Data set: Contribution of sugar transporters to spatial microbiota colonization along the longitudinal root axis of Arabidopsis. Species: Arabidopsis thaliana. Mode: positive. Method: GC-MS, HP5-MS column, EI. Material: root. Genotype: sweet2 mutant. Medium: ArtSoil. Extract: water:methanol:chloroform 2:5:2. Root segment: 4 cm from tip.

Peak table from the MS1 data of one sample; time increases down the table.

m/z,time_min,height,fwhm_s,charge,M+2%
245.0,11.24,4.7e3,2,-,-
133.0,11.25,1.6e4,3,-,-
306.1,11.25,1.4e4,2,1,16
216.1,11.25,1.3e4,2,-,-
292.1,11.25,9.0e3,2,-,-
189.1,11.25,8.7e3,2,-,-
334.1,11.25,8.6e3,2,1,18
163.1,11.25,6.8e3,2,-,-
70.0,11.25,5.8e3,3,-,-
132.0,11.25,5.8e3,2,-,-
172.0,11.25,5.7e3,2,-,-
103.0,11.25,5.3e3,4,-,-
115.1,11.25,5.2e3,3,-,-
349.1,11.25,4.9e3,2,1,-
244.0,11.25,4.6e3,2,-,-
205.0,11.25,3.7e3,2,-,-
146.1,11.25,3.2e3,2,-,-
116.0,11.25,3.1e3,2,-,-
191.0,11.25,2.7e3,2,-,-
144.0,11.25,2.7e3,2,-,-
98.0,11.25,2.4e3,4,-,-
149.0,11.25,1.4e4,3,1,-
72.1,11.25,8.4e3,3,-,-
131.0,11.25,9.7e3,4,-,-
99.0,11.25,2.7e3,3,-,-
86.0,11.26,3.3e3,3,-,-
71.1,11.26,2.3e3,4,-,-
141.0,11.26,2.4e3,2,-,-
121.5,11.27,9.9e3,2,1,-
140.0,11.27,7.7e3,2,-,-
214.0,11.27,4.5e3,2,-,-
112.0,11.27,3.2e3,2,-,-
228.1,11.27,3.1e3,2,-,-
273.1,11.27,3.0e3,2,-,-
113.0,11.27,2.4e3,3,-,-
154.0,11.27,4.6e3,2,-,-
97.0,11.27,4.2e3,2,-,-
94.0,11.27,3.6e3,2,-,-
67.0,11.27,2.9e3,3,-,-
93.1,11.27,2.5e3,1,-,-
61.0,11.28,1.0e4,2,-,-
82.0,11.28,5.1e3,2,-,-
83.1,11.28,3.9e3,2,-,-
283.1,11.28,3.0e3,2,1,17
170.0,11.28,2.1e3,3,-,-
96.1,11.28,1.3e4,2,-,-
171.1,11.28,6.3e3,2,-,-
237.1,11.28,3.7e3,2,-,-
124.1,11.28,3.5e3,2,-,-
95.0,11.28,2.4e3,2,-,-
84.1,11.28,1.8e4,2,-,-
110.0,11.28,2.9e3,3,-,-
80.0,11.28,2.5e3,4,-,-
254.0,11.28,2.1e3,2,-,-
81.0,11.28,2.0e3,3,-,-
186.0,11.28,3.6e3,2,-,-
276.0,11.28,3.1e3,2,1,11
224.0,11.28,2.1e3,2,-,-
297.1,11.29,2.2e3,2,1,-
232.1,11.32,5.4e3,2,-,-
216.1,11.33,1.6e4,2,1,15
133.0,11.33,9.3e3,2,-,-
144.2,11.33,5.5e3,2,-,-
221.0,11.33,5.1e3,2,-,-
214.1,11.33,4.0e3,2,-,-
116.0,11.33,3.1e3,2,-,-
132.0,11.33,3.0e3,2,-,-
87.0,11.33,3.0e3,2,-,-
68.0,11.33,2.8e3,2,-,-
219.0,11.33,2.6e3,2,-,-
102.0,11.33,2.4e3,2,-,-
246.1,11.33,1.5e4,2,1,13
143.0,11.33,1.4e4,2,-,-
100.0,11.33,1.4e4,2,-,-
172.1,11.33,1.2e4,2,-,-
142.0,11.33,1.1e4,2,-,-
130.0,11.33,1.0e4,3,-,-
144.6,11.33,5.1e3,2,-,-
114.0,11.33,3.4e3,2,-,-
101.0,11.33,2.7e3,2,-,-
146.1,11.33,6.6e3,2,-,-
299.0,11.36,2.8e3,2,1,21
144.1,11.38,8.1e3,2,-,-
118.0,11.38,2.9e3,2,-,-
201.1,11.38,3.2e3,2,-,-
253.0,11.38,2.4e3,7,-,-
231.1,11.39,1.8e4,2,1,7
83.1,11.39,1.4e4,2,-,-
131.1,11.39,1.0e4,3,-,-
143.0,11.39,9.7e3,2,-,-
216.1,11.39,6.7e3,2,-,-
132.0,11.39,6.4e3,2,-,-
252.1,11.39,3.8e3,2,-,-
95.0,11.39,3.6e3,2,-,-
129.0,11.39,3.6e3,2,-,-
85.0,11.39,3.5e3,2,-,-
96.1,11.39,3.1e3,2,-,-
116.0,11.39,3.1e3,3,-,-
87.0,11.39,2.5e3,2,-,-
229.1,11.39,1.9e4,2,1,-
